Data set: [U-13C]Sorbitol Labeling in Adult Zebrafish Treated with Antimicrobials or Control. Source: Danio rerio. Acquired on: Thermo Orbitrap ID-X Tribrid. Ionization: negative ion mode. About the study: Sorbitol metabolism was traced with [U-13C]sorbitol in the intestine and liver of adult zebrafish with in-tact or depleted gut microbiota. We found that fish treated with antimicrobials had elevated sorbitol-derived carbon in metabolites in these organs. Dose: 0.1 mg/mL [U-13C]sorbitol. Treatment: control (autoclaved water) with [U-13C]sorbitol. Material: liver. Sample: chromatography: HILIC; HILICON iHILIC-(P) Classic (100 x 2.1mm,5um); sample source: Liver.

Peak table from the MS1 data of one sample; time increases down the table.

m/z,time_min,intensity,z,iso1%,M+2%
142.021,7.69,3.7e3,-,-,-
83.014,7.69,3.3e3,-,-,-
217.037,7.70,6.9e3,-,-,-
101.027,7.70,3.1e3,-,-,-
130.088,7.71,4.9e3,-,-,-
270.104,7.71,3.3e3,-,-,-
92.928,7.73,6.5e4,-,-,-
94.925,7.73,3.2e4,-,-,-
215.044,7.73,3.9e3,-,-,-
179.065,7.73,3.2e3,-,-,-
179.061,7.74,8.4e3,-,-,-
174.957,7.75,2.4e4,-,-,-
129.020,7.75,3.2e3,-,-,-
217.038,7.75,2.9e3,-,-,-
125.900,7.76,3.9e4,-,-,-
169.834,7.76,4.5e3,-,-,-
131.046,7.77,4.7e3,-,-,-
143.071,7.77,2.9e3,-,-,-
136.863,7.78,5.1e3,-,-,-
209.949,7.78,4.8e3,-,-,-
150.886,7.78,2.9e3,-,-,-
99.009,7.78,2.9e3,-,-,-
99.020,7.79,3.1e3,-,-,-
123.902,7.80,1.1e5,-,-,-
226.996,7.80,3.0e4,1,6,28
270.101,7.80,6.3e3,1,12,-
213.017,7.80,5.4e3,-,-,-
98.967,7.80,3.8e3,-,-,-
128.010,7.80,3.0e3,-,-,-
125.900,7.81,5.7e4,1,1,-
119.947,7.82,3.0e4,-,-,-
168.078,7.82,2.3e4,1,7,-
120.038,7.82,1.7e4,-,-,-
128.035,7.82,7.5e3,-,-,-
134.865,7.82,6.3e3,-,-,-
71.014,7.82,4.8e3,-,-,-
121.944,7.82,4.1e3,-,-,-
177.040,7.82,3.7e3,-,-,-
156.946,7.82,3.0e3,-,-,-
242.052,7.83,9.7e4,1,3,-
156.998,7.83,4.2e3,-,-,-
116.928,7.83,3.4e3,-,-,-
146.966,7.84,8.6e4,-,-,-
130.051,7.85,6.7e4,-,-,-
83.025,7.85,1.7e4,-,-,-
92.928,7.85,6.1e3,-,-,-
87.003,7.85,3.7e3,-,-,-
123.902,7.87,1.1e5,-,-,-
119.037,7.87,1.6e4,-,-,-
141.020,7.87,1.4e4,-,-,-
270.103,7.87,4.3e3,-,-,-
116.935,7.87,3.9e3,-,-,-
155.005,7.87,3.3e3,-,-,-
125.900,7.88,3.0e4,-,-,-
188.021,7.88,5.5e3,-,-,-
123.902,7.89,1.1e5,-,-,-
310.125,7.89,5.2e3,-,-,-
166.039,7.90,5.2e3,-,-,-
297.108,7.90,4.3e3,-,-,-
143.036,7.91,3.7e3,-,-,-
136.863,7.91,3.6e3,-,-,-
131.059,7.92,3.5e3,-,-,-
217.031,7.92,3.0e3,-,-,-
212.065,7.93,1.0e4,-,-,-
115.040,7.93,3.9e3,-,-,-
112.052,7.94,1.7e4,-,-,-
261.131,7.95,8.3e3,-,-,-
283.114,7.95,7.4e3,1,11,-
111.021,7.97,3.0e3,-,-,-
165.040,7.98,5.5e3,-,-,-
116.935,7.98,3.1e3,-,-,-
165.041,7.99,3.7e3,-,-,-
120.038,8.01,1.7e4,-,-,-
117.019,8.01,1.3e4,-,-,-
76.970,8.01,3.6e3,-,-,-
118.051,8.04,1.3e4,-,-,-
116.072,8.04,1.1e4,-,-,-
99.009,8.04,3.3e3,-,-,-
82.041,8.04,2.9e3,-,-,-
146.966,8.06,1.1e5,-,-,-
123.902,8.06,1.1e5,-,-,-
94.981,8.06,3.4e4,-,-,-
254.015,8.06,1.7e4,-,-,-
170.043,8.06,5.8e3,-,-,-
121.031,8.06,2.8e3,-,-,-
156.001,8.07,4.3e3,-,-,-
149.944,8.07,3.4e3,-,-,-
73.030,8.08,2.8e4,-,-,-
136.863,8.08,3.8e3,-,-,-
89.026,8.08,3.6e3,-,-,-
119.037,8.09,1.3e4,-,-,-
99.008,8.09,4.8e3,-,-,-
201.027,8.09,3.7e3,-,-,-
119.038,8.09,3.6e3,-,-,-
121.039,8.10,3.1e3,-,-,-
147.030,8.11,1.0e4,-,-,-
82.041,8.11,5.2e3,-,-,-
119.055,8.11,3.2e3,-,-,-
78.959,8.12,3.6e3,-,-,-
179.046,8.12,3.0e3,-,-,-
112.052,8.13,1.1e4,-,-,-
203.028,8.13,4.5e3,-,-,-
99.009,8.13,4.3e3,-,-,-
102.057,8.13,3.1e3,-,-,-
242.080,8.14,4.1e4,1,6,-
119.038,8.14,7.6e3,-,-,-
319.091,8.14,6.2e3,-,-,-
292.072,8.14,6.0e3,-,-,-
120.038,8.15,1.7e4,-,-,-
141.020,8.15,1.3e4,-,-,-
75.009,8.15,9.8e3,-,-,-
203.030,8.15,3.5e3,-,-,-
74.025,8.16,4.9e4,-,-,-
203.059,8.16,4.9e3,-,-,-
123.905,8.16,3.0e3,-,-,-
200.054,8.17,4.6e3,-,-,-
375.154,8.17,3.4e3,-,-,-
171.102,8.17,3.1e3,-,-,-
121.029,8.18,4.9e3,-,-,-
203.050,8.18,3.3e3,-,-,-
147.946,8.19,8.6e3,-,-,-
129.056,8.19,5.5e3,-,-,-
99.020,8.19,4.6e3,-,-,-
109.041,8.21,3.7e3,-,-,-
114.936,8.22,3.6e4,-,-,-
117.019,8.22,1.2e4,-,-,-
112.999,8.22,8.6e3,-,-,-
201.025,8.22,7.8e3,-,-,-
203.060,8.22,7.3e3,-,-,-
151.043,8.22,3.1e3,-,-,-
125.900,8.23,7.6e4,-,-,-
217.003,8.23,4.1e4,-,-,-
128.035,8.23,7.8e3,-,-,-
288.033,8.23,5.5e3,-,-,-
98.025,8.23,3.5e3,-,-,-
156.991,8.24,1.6e4,-,-,-
203.061,8.24,7.3e3,-,-,-
68.996,8.25,3.4e4,-,-,-
130.087,8.25,1.9e4,-,-,-
115.040,8.25,6.8e3,-,-,-
203.062,8.25,5.8e3,-,-,-
167.026,8.25,3.5e3,-,-,-
136.863,8.25,3.5e3,-,-,-
173.082,8.25,3.3e3,-,-,-
174.957,8.26,3.2e4,-,-,-
127.015,8.26,5.8e3,-,-,-
111.020,8.26,4.7e3,-,-,-
101.061,8.26,4.5e3,-,-,-
167.025,8.26,4.4e3,-,-,-
116.928,8.26,3.7e3,-,-,-
145.050,8.26,3.7e3,-,-,-
236.004,8.26,3.2e3,-,-,-
251.998,8.26,3.1e3,-,-,-
143.021,8.26,2.9e3,-,-,-
116.934,8.27,8.5e3,-,-,-
243.011,8.27,4.6e3,-,-,-
96.970,8.27,4.1e3,-,-,-
108.012,8.27,4.0e3,-,-,-
182.989,8.28,9.9e4,-,-,-
266.052,8.28,1.7e4,1,8,-
171.030,8.28,6.2e3,-,-,-
202.079,8.28,5.0e3,-,-,-
99.006,8.28,3.3e3,-,-,-
96.976,8.28,3.0e3,-,-,-
162.982,8.29,4.1e4,-,-,-
103.040,8.29,2.9e4,-,-,-
94.981,8.29,2.8e4,-,-,-
335.050,8.29,1.6e4,1,10,-
248.041,8.29,1.4e4,-,-,-
99.009,8.30,1.6e4,1,5,-
208.985,8.30,6.0e3,-,-,-
156.998,8.30,4.2e3,-,-,-
168.018,8.30,4.0e3,-,-,-
230.016,8.31,1.6e4,1,5,-
129.019,8.31,4.7e3,-,-,-
147.947,8.31,3.5e3,-,-,-
127.897,8.32,9.6e3,-,-,-
292.035,8.32,9.2e3,-,-,-
112.988,8.32,8.4e3,-,-,-
154.018,8.32,3.9e3,-,-,-
383.115,8.32,3.4e3,-,-,-
99.009,8.33,8.3e3,1,9,-
204.061,8.34,4.5e3,-,-,-
328.071,8.34,3.5e3,-,-,-
125.900,8.35,3.7e4,-,-,-
115.041,8.35,3.0e3,-,-,-
112.989,8.36,3.5e3,-,-,-
125.900,8.37,2.8e4,-,-,-
206.010,8.37,1.1e4,-,-,-
103.041,8.37,6.0e3,-,-,-
124.002,8.38,9.7e3,-,-,-
167.023,8.38,7.6e3,-,-,-
123.963,8.38,6.4e3,-,-,-
106.981,8.40,3.2e3,-,-,-
250.028,8.41,9.1e3,-,-,-
124.004,8.42,4.9e4,-,-,-
123.982,8.42,7.0e3,-,-,-
131.036,8.43,8.6e3,-,-,-
173.424,8.43,3.8e3,-,-,-
125.007,8.44,7.3e4,-,-,-
